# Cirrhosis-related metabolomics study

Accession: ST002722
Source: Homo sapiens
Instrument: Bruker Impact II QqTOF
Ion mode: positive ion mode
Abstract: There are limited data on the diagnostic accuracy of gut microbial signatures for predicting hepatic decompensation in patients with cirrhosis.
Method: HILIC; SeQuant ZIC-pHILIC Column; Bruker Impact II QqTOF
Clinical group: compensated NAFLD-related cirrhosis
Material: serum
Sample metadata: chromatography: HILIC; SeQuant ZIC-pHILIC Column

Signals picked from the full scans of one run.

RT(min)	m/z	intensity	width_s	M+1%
6.82	162.074	1.5e3	19	-
6.82	627.898	9.3e2	33	86
6.82	530.829	7.6e2	26	-
6.82	636.407	6.5e2	24	-
6.82	626.891	6.1e2	25	-
6.82	168.067	5.7e2	22	-
6.82	629.408	5.2e2	28	-
6.82	684.433	5.1e2	14	-
6.82	586.866	4.5e2	17	-
6.86	296.116	1.0e3	25	-
6.86	509.379	8.0e2	87	-
6.86	132.101	5.8e2	44	-
6.86	571.858	4.1e2	26	-
6.90	271.093	1.6e3	10	-
6.90	659.375	9.6e2	16	-
6.90	202.143	8.8e2	21	-
6.90	691.946	7.2e2	21	81
6.90	641.895	7.0e2	22	-
6.90	729.589	5.6e2	65	-
6.90	705.941	5.0e2	16	-
6.95	620.893	7.2e2	33	92
6.95	144.100	7.2e2	39	-
6.95	684.945	4.4e2	11	-
6.98	452.273	5.9e2	21	-
6.98	301.118	4.3e2	25	-
7.03	666.317	1.7e3	12	-
7.03	133.049	5.7e2	17	-
7.03	159.026	9.7e2	12	-
7.03	103.112	6.7e2	59	-
7.03	338.342	6.5e2	21	-
7.07	762.393	1.0e3	10	-
7.12	273.085	2.1e3	10	-
7.13	115.050	2.4e3	12	-
7.13	686.386	1.6e3	13	-
7.13	247.092	8.0e2	12	-
7.14	519.284	1.1e3	16	-
7.14	118.015	8.7e2	7	-
7.14	471.284	8.4e2	19	-
7.14	119.034	8.0e2	13	-
7.14	79.076	4.1e2	16	-
7.19	833.420	8.4e2	8	-
7.19	111.117	7.0e2	21	-
7.19	78.066	6.9e2	11	-
7.19	483.325	4.4e2	10	-
7.24	413.214	1.5e3	13	-
7.24	393.116	1.4e3	16	-
7.24	355.162	9.6e2	25	-
7.27	378.245	5.1e2	6	-
7.30	154.015	1.2e3	12	-
7.30	742.479	5.1e2	9	-
7.34	188.069	1.6e3	22	-
7.34	160.132	8.1e2	12	-
7.34	602.355	5.6e2	15	-
7.39	627.248	1.8e3	13	-
7.39	118.049	7.9e2	21	-
7.39	460.245	5.0e2	27	-
7.44	568.337	7.1e2	32	-
7.44	130.085	6.6e2	18	-
7.49	228.196	8.5e2	43	-
7.49	570.361	4.2e2	35	-
7.54	676.548	7.4e2	112	-
7.54	511.360	6.6e2	29	-
7.54	729.592	6.0e2	51	-
7.58	114.066	2.4e3	31	-
7.58	129.064	1.3e3	25	-
7.58	142.085	1.2e3	18	-
7.58	129.053	7.6e2	25	-
7.58	121.039	7.2e2	35	-
7.58	311.202	6.5e2	23	-
7.63	123.010	1.8e3	12	-
7.63	380.257	1.4e3	104	-
7.63	105.001	5.3e2	19	-
7.68	152.030	2.1e3	18	-
7.68	259.094	1.6e3	12	-
7.68	139.049	8.6e2	44	-
7.68	102.038	7.2e2	12	-
7.68	508.338	5.4e2	33	-
7.73	147.064	1.3e3	23	-
7.73	807.570	6.6e2	45	-
7.73	131.014	6.2e2	15	-
7.78	147.075	1.3e3	22	-
7.78	640.370	7.2e2	17	-
7.78	116.071	6.1e2	21	-
7.78	707.429	5.7e2	41	-
7.78	315.233	4.9e2	34	-
7.83	114.055	1.0e3	8	-
7.83	153.020	1.0e3	29	-
7.83	511.364	4.9e2	14	-
7.86	413.143	9.9e2	14	-
7.88	731.604	8.6e2	23	-
7.88	435.254	6.0e2	12	-
7.88	120.080	5.5e2	11	-
7.91	282.102	1.4e3	69	-
7.91	452.279	4.7e2	44	-
7.91	121.121	4.4e2	17	-
7.96	123.064	1.4e3	7	-
7.96	202.153	1.2e3	14	-
7.96	639.434	4.2e2	18	-
8.01	432.710	2.5e3	15	63
8.01	105.056	7.9e2	10	-
